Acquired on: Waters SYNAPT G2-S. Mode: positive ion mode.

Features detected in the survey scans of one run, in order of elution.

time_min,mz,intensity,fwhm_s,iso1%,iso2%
11.26,789.632,7.2e2,12,-,-
11.28,680.978,2.6e3,4,93,-
11.28,146.980,2.4e3,220,-,-
11.28,683.455,1.5e3,4,-,-
11.28,691.443,1.5e3,4,-,-
11.28,150.078,8.2e2,11,-,-
11.28,123.076,8.0e2,52,-,-
11.30,661.441,2.2e3,5,75,-
11.30,669.430,2.1e3,5,-,-
11.30,105.954,1.4e3,218,-,-
11.31,103.956,2.7e3,220,-,-
11.31,639.428,1.9e3,6,-,-
11.31,647.416,1.7e3,5,-,-
11.31,824.764,9.6e2,38,-,-
11.31,640.443,9.5e2,25,-,-
11.31,139.087,7.1e2,59,-,-
11.34,385.234,2.4e3,6,-,-
11.34,617.416,1.9e3,6,-,-
11.34,111.078,1.7e3,65,-,-
11.36,618.428,1.1e3,9,-,-
11.36,393.210,6.5e2,13,-,-
11.37,570.912,2.8e3,5,68,-
11.37,1161.747,1.8e3,4,-,-
11.37,581.375,1.6e3,4,-,-
11.37,595.911,1.2e3,4,-,-
11.37,222.134,8.5e2,107,-,-
11.39,573.390,1.6e3,4,-,-
11.39,801.635,8.4e2,74,-,-
11.41,601.518,2.6e3,214,-,-
11.41,548.899,2.0e3,4,-,-
11.41,538.490,2.0e3,217,-,-
11.41,535.471,1.2e3,215,-,-
11.41,209.103,8.6e2,8,-,-
11.41,721.968,8.4e2,21,-,-
11.43,535.399,2.2e3,4,-,-
11.43,556.329,1.8e3,4,-,-
11.43,540.354,1.8e3,4,-,-
11.43,849.771,8.4e2,48,-,-
11.43,244.128,8.2e2,12,-,-
11.43,913.756,6.8e2,43,-,-
11.43,799.676,6.6e2,26,-,-
11.44,152.100,1.5e3,213,-,-
11.44,803.646,8.1e2,18,-,-
11.44,820.671,7.7e2,89,-,-
11.44,210.134,6.9e2,11,-,-
11.46,526.328,1.3e3,5,-,-
11.46,155.154,9.0e2,157,-,-
11.46,156.113,8.6e2,104,-,-
11.46,180.149,6.3e2,8,-,-
11.49,836.767,8.8e2,72,-,-
11.49,179.111,8.0e2,46,-,-
11.49,123.076,7.4e2,43,-,-
11.50,565.517,2.7e3,212,43,-
11.50,884.765,8.3e2,17,-,-
11.50,399.250,7.7e2,32,-,-
11.50,148.961,6.5e2,15,-,-
11.52,843.733,1.6e3,76,-,-
11.52,796.737,1.1e3,178,-,-
11.52,580.536,9.7e2,111,-,-
11.52,827.654,7.8e2,34,-,-
11.52,223.166,7.2e2,23,-,-
11.54,207.017,7.4e2,18,-,-
11.54,219.174,7.4e2,28,-,-
11.54,284.161,7.0e2,9,-,-
11.54,913.731,6.6e2,9,-,-
11.56,170.096,2.2e3,219,-,-
11.56,150.086,1.4e3,210,-,-
11.56,191.093,1.1e3,215,-,-
11.56,228.232,7.8e2,28,-,-
11.56,177.127,7.5e2,25,-,-
11.56,816.654,6.7e2,18,-,-
11.56,181.127,6.6e2,26,-,-
11.56,810.751,5.9e2,5,-,-
11.57,604.537,2.1e3,212,-,-
11.57,576.505,1.3e3,203,-,-
11.57,836.773,7.4e2,5,-,-
11.59,830.670,8.7e2,50,-,-
11.59,112.095,6.3e2,11,-,-
11.59,893.699,6.2e2,24,-,-
11.61,869.751,1.3e3,209,-,-
11.61,189.094,7.2e2,24,-,-
11.61,495.439,6.9e2,10,-,-
11.61,862.783,6.3e2,11,-,-
11.61,789.635,6.1e2,14,-,-
11.61,706.484,5.8e2,10,-,-
11.63,550.490,1.9e3,215,-,-
11.63,244.130,8.6e2,26,-,-
11.63,233.114,8.6e2,40,-,-
11.63,321.131,6.1e2,9,-,-
11.63,939.745,5.9e2,9,-,-
11.65,579.531,2.3e3,213,-,-
11.65,822.752,1.9e3,207,-,-
11.65,857.749,1.6e3,210,-,-
11.65,145.981,7.7e2,28,-,-
11.65,135.078,7.3e2,39,-,-
11.65,135.970,5.8e2,17,-,-
11.67,900.797,1.1e3,206,-,-
11.67,876.796,9.4e2,72,-,-
11.67,207.124,8.4e2,46,-,-
11.67,152.093,6.8e2,9,-,-
11.68,884.771,1.0e3,181,-,-
11.68,684.471,8.5e2,21,-,-
11.68,703.504,7.3e2,13,-,-
11.68,311.255,7.0e2,11,-,-
11.68,670.950,6.0e2,10,-,-
11.70,844.739,8.7e2,206,-,-
11.70,910.731,8.1e2,52,-,-
11.70,920.714,6.2e2,31,-,-
11.72,575.502,2.7e3,214,-,-
11.72,167.093,2.1e3,212,-,-
11.72,227.103,1.5e3,212,-,-
11.72,825.692,7.3e2,42,-,-
11.72,125.970,7.0e2,40,-,-
11.74,874.782,1.1e3,174,-,-
11.74,589.518,8.6e2,99,-,-
11.74,659.981,7.1e2,18,-,-
11.74,917.698,5.7e2,6,-,-
11.74,453.785,5.6e2,12,-,-
11.75,880.743,2.4e3,210,-,-
11.75,830.724,1.7e3,93,35,-
11.75,829.667,1.4e3,120,-,-
11.75,848.768,1.4e3,208,-,-
11.75,139.087,7.2e2,36,-,-
11.75,867.685,6.8e2,23,-,-
11.78,169.145,2.4e3,217,-,-
11.78,196.155,2.1e3,214,-,-
11.78,228.123,1.2e3,203,-,-
11.78,128.118,1.2e3,216,-,-
11.78,141.114,9.8e2,211,-,-
11.78,191.112,7.9e2,11,-,-
11.78,870.756,7.8e2,46,-,-
11.78,816.659,7.1e2,16,-,-
11.78,273.166,6.7e2,14,-,-
11.80,193.145,2.3e3,209,-,-
11.80,602.521,1.2e3,212,-,-
11.80,901.742,1.1e3,52,-,-
11.80,195.124,1.0e3,218,-,-
11.80,210.171,8.0e2,99,-,-
11.80,168.149,7.5e2,13,-,-
11.80,606.551,7.0e2,27,-,-
11.80,335.124,7.0e2,33,-,-
11.80,118.086,6.6e2,6,-,-
11.81,208.155,2.3e3,209,-,-
11.81,164.094,2.3e3,208,-,-
11.81,165.077,2.1e3,217,-,-
11.81,174.078,2.1e3,204,-,-
11.81,867.738,1.9e3,211,-,-
11.81,111.078,1.7e3,149,-,-
11.81,169.108,1.2e3,217,-,-
11.81,207.160,9.5e2,95,-,-
11.81,180.150,7.4e2,11,-,-
11.81,862.784,7.3e2,13,-,-
11.81,235.130,6.9e2,10,-,-
11.83,137.107,1.5e3,215,-,-
11.83,391.283,1.4e3,4,-,-
11.83,909.779,1.2e3,209,-,-
11.83,591.533,1.2e3,210,-,-
11.83,865.723,1.1e3,198,-,-
11.83,136.075,8.7e2,39,-,-
11.83,274.176,8.3e2,99,-,-
11.83,126.066,8.2e2,98,-,-
11.83,142.134,6.4e2,13,-,-
11.83,688.909,6.4e2,8,-,-
11.83,296.294,6.1e2,9,-,-
11.85,135.067,2.6e3,210,-,-
11.85,235.167,2.0e3,212,-,-
11.85,193.108,1.3e3,213,-,-
11.85,108.056,1.0e3,213,-,-
11.85,193.126,1.0e3,190,-,-
11.85,183.124,9.7e2,217,-,-
11.85,858.755,7.9e2,45,-,-
11.85,261.145,7.1e2,11,-,-
11.87,247.130,9.0e2,41,-,-
11.87,194.103,9.0e2,103,-,-
11.87,119.060,6.7e2,14,-,-
11.87,249.146,6.6e2,34,-,-
11.87,210.134,6.2e2,13,-,-
11.87,241.235,6.2e2,11,-,-
11.88,272.161,1.0e3,198,-,-
11.88,803.651,8.2e2,36,-,-
11.88,866.728,7.4e2,26,-,-
11.88,370.354,7.0e2,13,-,-
11.90,166.109,1.2e3,203,-,-
11.90,171.099,8.8e2,48,-,-
11.90,205.109,8.7e2,154,-,-
11.90,207.137,7.3e2,15,-,-
11.90,607.564,6.2e2,7,-,-
11.93,423.251,2.7e3,6,-,-
11.93,382.225,2.0e3,6,-,-
11.93,221.151,1.8e3,202,-,-
11.93,222.171,1.3e3,201,-,-
11.93,164.100,1.2e3,8,-,-
11.93,182.140,9.4e2,211,-,-
11.93,234.135,9.2e2,35,-,-
11.93,150.078,8.8e2,25,-,-
11.93,824.765,8.0e2,143,-,-
11.93,451.155,7.9e2,37,-,-
11.93,284.160,7.5e2,22,-,-
11.93,132.056,7.2e2,22,-,-
11.93,282.145,7.2e2,25,-,-
11.93,231.099,6.8e2,15,-,-
11.93,273.167,6.5e2,13,-,-
11.94,369.350,2.3e3,210,-,-
11.94,154.134,1.8e3,216,-,-
11.94,153.077,8.3e2,46,-,-
11.94,615.452,7.6e2,15,-,-
11.94,213.088,7.3e2,24,-,-
11.94,746.449,5.9e2,11,-,-
11.94,123.965,5.9e2,8,-,-
11.94,799.676,5.8e2,12,-,-
11.94,246.136,5.7e2,12,-,-
11.96,254.114,8.1e2,51,-,-
11.96,842.670,8.0e2,43,-,-
11.96,262.177,7.4e2,30,-,-
11.96,302.078,7.1e2,36,-,-
11.98,100.510,8.8e2,15,-,-
11.98,125.091,8.4e2,86,-,-
11.98,827.649,8.4e2,21,-,-
11.98,830.673,8.2e2,29,-,-
11.98,133.076,8.0e2,98,-,-
11.98,152.093,7.3e2,10,-,-
11.98,168.132,6.9e2,9,-,-
11.98,199.097,6.2e2,6,-,-
12.00,847.698,1.4e3,167,-,-
12.00,204.088,8.0e2,35,-,-
12.00,710.419,6.9e2,5,-,-
12.00,861.712,6.5e2,11,-,-
12.00,912.743,6.1e2,23,-,-
12.01,443.255,2.2e3,14,-,-
12.01,908.773,1.9e3,209,-,-
12.01,564.506,1.4e3,214,-,-
12.01,159.066,1.4e3,217,-,-
12.01,142.098,1.1e3,218,-,-
12.01,827.656,9.1e2,51,-,-
12.01,913.751,8.5e2,48,-,-
12.01,521.455,8.1e2,104,-,-
12.01,495.440,7.5e2,19,-,-
12.01,937.726,6.6e2,10,-,-
12.01,185.082,6.2e2,23,-,-
12.01,135.970,5.6e2,7,-,-
12.01,659.402,5.6e2,8,-,-
12.03,843.735,1.6e3,135,-,-
12.03,887.735,1.0e3,183,-,-
12.03,311.256,7.8e2,13,-,-
12.03,867.684,7.2e2,6,-,-
12.03,286.177,6.3e2,23,-,-
12.05,179.063,8.3e2,120,-,-
12.05,226.107,7.4e2,40,-,-
12.05,253.118,7.2e2,26,-,-
12.05,402.155,6.4e2,7,-,-
12.07,125.071,1.1e3,217,-,-
12.07,631.113,1.0e3,12,-,-
12.07,177.097,9.2e2,159,-,-
12.07,268.130,8.4e2,56,-,-
12.09,281.051,1.1e3,15,-,-
12.09,541.120,8.4e2,6,-,-
12.09,383.330,8.4e2,57,-,-
12.09,149.107,7.1e2,33,-,-
12.09,632.114,7.0e2,5,-,-
12.09,699.956,6.2e2,11,-,-
12.11,215.104,2.3e3,209,-,-
12.11,605.547,1.5e3,212,-,-
12.11,178.133,1.4e3,211,-,-
12.11,503.108,1.1e3,8,-,-
12.11,113.107,8.4e2,116,-,-
12.11,876.802,8.4e2,9,-,-
12.12,125.107,2.1e3,211,-,-
12.12,804.501,2.0e3,4,80,-
12.12,812.487,1.8e3,4,90,-
12.12,802.024,1.5e3,4,84,-
12.12,160.087,1.4e3,210,-,-
12.12,542.345,1.3e3,4,-,-
12.12,242.115,1.1e3,168,-,-
12.12,927.761,6.9e2,42,-,-
12.14,769.545,2.3e3,5,85,-
12.14,200.093,1.8e3,207,-,-
12.14,527.671,1.8e3,4,97,-
12.14,774.500,1.8e3,4,82,-
12.14,529.322,1.5e3,4,-,-
12.14,209.103,7.6e2,29,-,-
12.16,772.022,2.6e3,5,91,-
12.16,249.156,8.9e2,47,-,-
12.16,239.103,8.3e2,141,-,-
12.16,813.690,7.9e2,69,-,-
12.16,359.239,7.9e2,49,-,-
12.18,512.994,2.6e3,5,82,-
12.18,507.669,2.1e3,5,-,-
12.18,514.647,2.0e3,5,84,-
12.18,519.971,1.5e3,4,83,-
12.18,186.077,1.0e3,212,-,-
12.19,499.971,2.4e3,6,-,-
12.19,498.319,2.3e3,5,-,-
12.19,717.008,2.0e3,6,82,-
12.19,493.328,1.3e3,6,-,-
12.19,491.342,1.1e3,5,-,-
12.19,191.110,8.6e2,45,-,-
12.22,505.296,1.7e3,5,-,-
12.22,246.146,8.2e2,51,-,-
12.24,705.459,1.8e3,7,-,-
12.24,697.474,1.5e3,6,101,-
12.24,126.066,7.5e2,12,-,-
12.25,683.445,2.5e3,5,-,-
12.25,675.459,2.4e3,5,74,-
12.27,887.719,7.8e2,5,-,-
12.29,661.433,2.8e3,6,-,-
12.29,653.446,2.3e3,6,94,-
12.29,168.113,1.1e3,217,-,-
12.31,631.432,2.4e3,6,91,-
12.31,123.067,1.6e3,208,-,-
12.31,220.119,1.3e3,213,-,-
12.31,234.135,7.4e2,12,-,-
12.32,761.568,1.0e3,64,-,-
12.34,121.076,1.4e3,213,-,-
12.34,247.130,7.9e2,104,-,-
12.37,587.406,2.0e3,6,66,-
12.38,595.392,2.2e3,6,-,-
12.38,1189.780,2.2e3,6,-,-
12.38,901.729,8.4e2,66,-,-
12.38,840.711,8.4e2,81,-,-
12.40,562.915,2.4e3,5,69,-
12.40,1145.754,2.2e3,5,56,-
12.40,417.125,2.2e3,156,-,-
12.40,573.380,1.8e3,5,-,-
12.40,565.392,1.4e3,4,-,-
12.40,901.801,7.8e2,104,-,-
12.42,275.163,2.1e3,12,-,-
12.42,127.148,1.9e3,12,-,-
12.42,540.902,1.8e3,5,-,-
12.42,166.097,1.7e3,215,-,-
12.42,833.686,1.3e3,158,-,-
12.42,346.131,1.2e3,10,-,-
12.42,543.379,9.8e2,4,-,-
12.42,194.103,8.8e2,106,-,-
12.42,128.961,6.9e2,7,-,-
12.44,554.371,2.7e3,6,63,-
12.44,1101.725,1.6e3,4,-,-
12.44,425.324,8.8e2,9,-,-
12.45,537.866,2.7e3,6,63,-
12.45,540.344,2.7e3,6,61,-
12.45,529.880,2.5e3,6,74,-
12.45,532.358,1.5e3,6,-,-
12.45,282.145,8.2e2,94,-,-
12.47,527.402,1.8e3,4,-,-
12.47,548.332,1.6e3,6,-,-
12.47,589.518,7.9e2,87,-,-
12.49,507.867,1.5e3,6,-,-
12.49,176.104,8.6e2,6,-,-
12.49,655.929,8.3e2,45,-,-
12.49,402.155,6.8e2,11,-,-
12.51,183.160,7.4e2,18,-,-
12.51,479.187,7.0e2,20,-,-
12.51,138.980,6.9e2,8,-,-
12.53,262.177,7.7e2,12,-,-
12.55,201.112,1.1e3,202,-,-
12.55,321.131,9.1e2,89,-,-
12.55,887.725,8.6e2,21,-,-
12.57,761.570,9.6e2,101,-,-
12.57,261.182,8.6e2,91,-,-
12.57,153.077,8.1e2,13,-,-
12.57,860.681,7.7e2,5,-,-
12.57,553.508,7.2e2,75,-,-
12.57,207.138,5.9e2,11,-,-
12.58,703.425,1.0e3,42,-,-
12.58,126.066,8.6e2,90,-,-
12.58,286.177,6.4e2,15,-,-
12.58,204.088,6.2e2,4,-,-
12.60,236.167,8.5e2,99,-,-
12.60,253.118,8.4e2,87,-,-
12.60,246.147,8.1e2,23,-,-
12.60,128.962,7.8e2,28,-,-
12.60,212.093,7.6e2,9,-,-
12.60,662.962,6.4e2,6,-,-
12.62,401.152,2.6e3,167,-,-
12.62,883.766,1.8e3,214,-,-
12.62,164.101,1.4e3,101,-,-
12.62,850.781,1.0e3,104,-,-
12.62,816.646,9.1e2,6,-,-
12.62,787.620,6.0e2,16,-,-
12.63,177.126,8.4e2,19,-,-
12.63,365.137,7.5e2,29,-,-
12.63,194.093,7.3e2,26,-,-
12.63,677.943,6.8e2,23,-,-
12.66,803.651,7.9e2,34,-,-
12.66,213.089,7.7e2,17,-,-
12.66,893.699,6.8e2,34,-,-
12.66,113.108,6.8e2,12,-,-
12.68,860.712,1.5e3,145,-,-
12.68,180.150,7.0e2,4,-,-
12.68,799.678,6.6e2,11,-,-
12.69,209.103,8.0e2,88,-,-
12.69,383.330,7.6e2,73,-,-
12.69,644.381,5.9e2,16,-,-
12.71,813.635,7.2e2,70,-,-
12.71,475.324,7.1e2,22,-,-
12.71,606.553,6.6e2,15,-,-
12.71,219.173,6.1e2,11,-,-
12.73,856.686,1.7e3,210,-,-
12.73,842.672,8.9e2,90,-,-
12.73,143.959,7.6e2,37,-,-
12.73,246.171,7.1e2,9,-,-
